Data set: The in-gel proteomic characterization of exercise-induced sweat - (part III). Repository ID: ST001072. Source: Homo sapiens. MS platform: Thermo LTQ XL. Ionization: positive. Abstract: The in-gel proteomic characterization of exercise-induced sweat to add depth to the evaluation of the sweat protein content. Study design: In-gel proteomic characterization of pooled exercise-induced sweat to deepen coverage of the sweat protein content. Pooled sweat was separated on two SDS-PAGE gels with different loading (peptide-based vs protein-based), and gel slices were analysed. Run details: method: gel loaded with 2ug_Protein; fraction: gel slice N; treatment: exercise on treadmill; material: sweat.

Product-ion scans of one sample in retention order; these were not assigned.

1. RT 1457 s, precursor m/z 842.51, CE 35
m/z 254.07/63|255.14/136|272.26/134|282.12/66|306.18/57|320.07/55|353.21/71|368.32/55|385.46/61|419.18/43|421.72/64|436.15/483|440.30/40|454.23/205|472.33/125|482.36/47|507.49/44|508.35/51|525.41/41|535.27/274|553.34/220|571.44/127|672.58/63|780.56/99|798.62/771|800.59/46|807.59/50|812.61/146|824.64/1000|825.63/178.

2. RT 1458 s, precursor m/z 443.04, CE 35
m/z 155.87/60|200.00/380|232.12/103|265.01/292|266.02/1000|323.11/181|336.09/122|424.31/63|425.33/168|426.10/446.

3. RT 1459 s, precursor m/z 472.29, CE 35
m/z 140.02/79|158.07/97|175.11/206|212.10/146|227.02/61|254.34/122|255.20/1000|272.19/436|280.23/58|436.33/43|442.32/200|454.38/188|455.26/103.

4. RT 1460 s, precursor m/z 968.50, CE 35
m/z 324.14/54|395.24/54|459.39/59|466.32/69|494.50/130|563.31/102|565.42/192|634.33/147|636.58/181|652.46/42|654.58/81|662.37/64|680.43/106|685.60/58|705.34/117|707.56/99|733.37/103|751.44/122|764.47/118|782.64/827|804.48/45|822.47/186|853.57/1000|950.83/138|951.66/174.

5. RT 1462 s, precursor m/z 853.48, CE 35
m/z 324.16/183|388.30/53|395.20/190|412.24/44|459.39/98|466.39/186|494.34/231|537.35/178|547.46/52|565.35/529|608.36/189|618.47/67|636.45/664|679.51/171|685.47/253|689.59/61|707.41/1000|725.59/88|782.55/125|834.58/65|835.52/294.

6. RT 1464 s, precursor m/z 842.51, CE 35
m/z 254.07/78|255.13/137|272.34/169|282.01/64|306.23/51|320.18/56|323.16/47|337.31/43|353.13/80|368.28/55|385.34/94|419.32/42|422.23/65|436.14/472|440.33/41|453.72/49|454.36/152|472.32/139|482.29/80|507.35/45|508.27/69|535.24/300|553.36/221|571.40/136|654.54/53|672.46/70|780.57/104|798.61/752|800.67/55|806.66/44|807.70/50|812.62/186|823.97/85|824.67/1000|825.60/157.

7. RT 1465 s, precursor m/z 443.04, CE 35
m/z 155.95/51|200.07/363|232.06/102|265.08/315|266.05/1000|322.99/152|336.09/127|424.20/68|425.17/178|426.13/487.

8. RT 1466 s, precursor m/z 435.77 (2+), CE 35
m/z 426.91/184|472.37/53|672.57/175|743.55/1000|744.63/139.

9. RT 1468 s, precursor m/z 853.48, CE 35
m/z 324.23/228|388.41/60|395.33/206|412.24/47|459.32/106|466.31/192|494.39/226|537.36/224|539.33/42|547.33/61|565.47/561|588.45/58|591.38/46|608.47/241|618.35/67|636.43/733|679.49/160|685.54/331|689.47/64|706.85/83|707.45/1000|725.45/102|782.62/126|834.80/101|835.53/301.

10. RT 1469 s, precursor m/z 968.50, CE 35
m/z 324.19/47|395.22/71|459.44/55|466.38/65|494.23/148|537.48/44|563.27/84|565.35/203|581.33/51|591.37/45|634.34/136|636.41/191|654.63/73|662.30/82|680.44/113|685.56/68|705.53/112|707.42/113|733.35/106|751.51/111|764.55/128|782.52/823|804.58/54|822.52/161|853.55/1000|950.52/146|951.54/146.

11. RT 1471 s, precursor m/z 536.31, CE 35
m/z 243.14/67|249.14/87|260.19/1000|277.04/521|345.12/102|390.14/579|423.39/42|518.32/77.

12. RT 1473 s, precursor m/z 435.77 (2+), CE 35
m/z 426.96/199|472.39/54|672.52/175|743.58/1000|744.63/220.

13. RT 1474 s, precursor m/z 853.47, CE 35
m/z 298.08/51|324.27/224|388.33/42|395.18/171|459.41/93|466.24/157|493.77/44|494.37/173|537.34/219|547.35/59|565.37/568|588.46/44|591.43/50|608.41/198|618.40/74|636.34/675|679.48/170|685.43/259|689.57/90|707.43/1000|725.53/91|782.52/120|834.93/135|835.63/269.

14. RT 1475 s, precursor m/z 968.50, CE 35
m/z 395.24/76|459.40/73|466.26/64|494.29/129|537.42/45|563.19/114|565.50/158|634.43/138|636.40/183|652.35/47|654.52/93|662.21/65|680.32/135|685.56/49|705.40/111|707.54/98|733.34/102|751.45/111|764.55/106|782.62/863|804.37/61|822.45/169|853.51/1000|950.58/118|951.57/171.

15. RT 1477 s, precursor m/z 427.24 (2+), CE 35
m/z 141.08/61|168.97/100|343.25/189|391.82/336|409.31/295|685.44/1000|686.50/56.

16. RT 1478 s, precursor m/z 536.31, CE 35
m/z 243.17/73|249.14/88|260.12/1000|277.11/513|345.22/97|390.13/574|423.30/46|518.28/73.

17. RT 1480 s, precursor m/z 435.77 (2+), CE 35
m/z 426.97/180|472.38/49|672.51/184|743.51/1000|744.66/177.

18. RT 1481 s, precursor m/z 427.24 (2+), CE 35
m/z 141.07/54|169.05/114|343.27/205|357.01/43|391.87/282|408.70/70|409.35/260|417.96/54|685.45/1000|686.56/42.

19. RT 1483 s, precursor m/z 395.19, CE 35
m/z 193.12/53|195.08/1000|201.15/123|227.08/53|278.24/56|280.06/57|298.04/414|306.05/79|324.25/274|326.31/69|349.06/66|367.22/882|376.53/116|377.21/231.

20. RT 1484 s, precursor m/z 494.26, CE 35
m/z 324.21/275|377.14/43|379.35/50|395.27/462|397.42/49|450.24/47|466.27/1000|475.47/50|476.24/160|484.87/41.

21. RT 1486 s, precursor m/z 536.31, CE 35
m/z 243.13/64|249.21/92|260.18/1000|276.54/60|277.15/470|345.18/95|390.11/557|423.34/53|518.37/69.

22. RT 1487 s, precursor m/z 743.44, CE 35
m/z 254.06/44|255.13/267|272.26/135|320.11/198|337.08/155|341.28/41|355.29/45|368.31/44|385.37/56|436.22/151|454.27/125|472.32/77|571.52/53|664.52/54|681.50/62|699.54/520|707.49/52|708.52/49|713.50/94|725.51/1000|726.49/125.

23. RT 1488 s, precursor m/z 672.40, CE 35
m/z 212.17/41|255.04/346|270.12/71|272.16/134|368.28/43|385.37/53|472.56/41|530.42/81|574.33/270|593.59/64|610.51/55|619.44/44|628.49/1000|637.50/71|642.53/62|653.94/79|654.60/280|655.56/158.

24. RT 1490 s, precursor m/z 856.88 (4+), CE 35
m/z 513.36/81|783.29/82|787.80/1000|805.36/53|839.39/47|874.52/152|879.16/65|897.86/48|898.48/66|927.22/201|950.89/121|974.58/76|1049.98/110.

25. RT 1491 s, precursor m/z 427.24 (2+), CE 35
m/z 141.10/54|169.00/135|343.23/169|391.88/274|408.73/80|409.47/363|685.46/1000|686.60/61.

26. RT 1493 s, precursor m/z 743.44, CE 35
m/z 254.07/43|255.12/257|272.18/144|320.18/190|337.10/155|355.17/58|368.40/49|385.24/67|409.28/48|436.15/183|454.31/134|472.37/85|571.50/60|664.46/61|681.48/70|699.48/565|707.53/62|708.55/45|713.47/104|724.92/91|725.53/1000|726.47/147.

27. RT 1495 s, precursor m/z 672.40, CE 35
m/z 212.13/46|255.09/361|270.11/78|272.15/120|368.34/45|383.18/47|385.39/51|472.35/66|530.38/72|574.29/298|593.48/55|610.46/41|628.51/1000|637.52/70|642.49/66|653.77/49|654.51/292|655.47/173.

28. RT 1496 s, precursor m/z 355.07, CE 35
m/z 266.95/1000|284.90/163|337.13/69.

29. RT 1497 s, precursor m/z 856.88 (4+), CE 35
m/z 513.42/112|647.28/61|783.25/49|787.78/1000|805.45/66|824.52/48|838.69/104|839.64/124|874.30/105|874.96/56|878.96/86|897.96/67|898.63/64|927.23/256|950.77/85|951.45/54|974.61/135|1049.99/166.

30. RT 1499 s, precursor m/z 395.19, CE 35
m/z 177.27/49|193.23/43|195.10/1000|201.01/108|278.23/51|297.10/52|298.08/347|306.01/98|323.42/43|324.21/221|326.27/68|349.26/67|367.23/875|376.42/114|377.13/363|378.16/85|385.55/59|386.72/51.
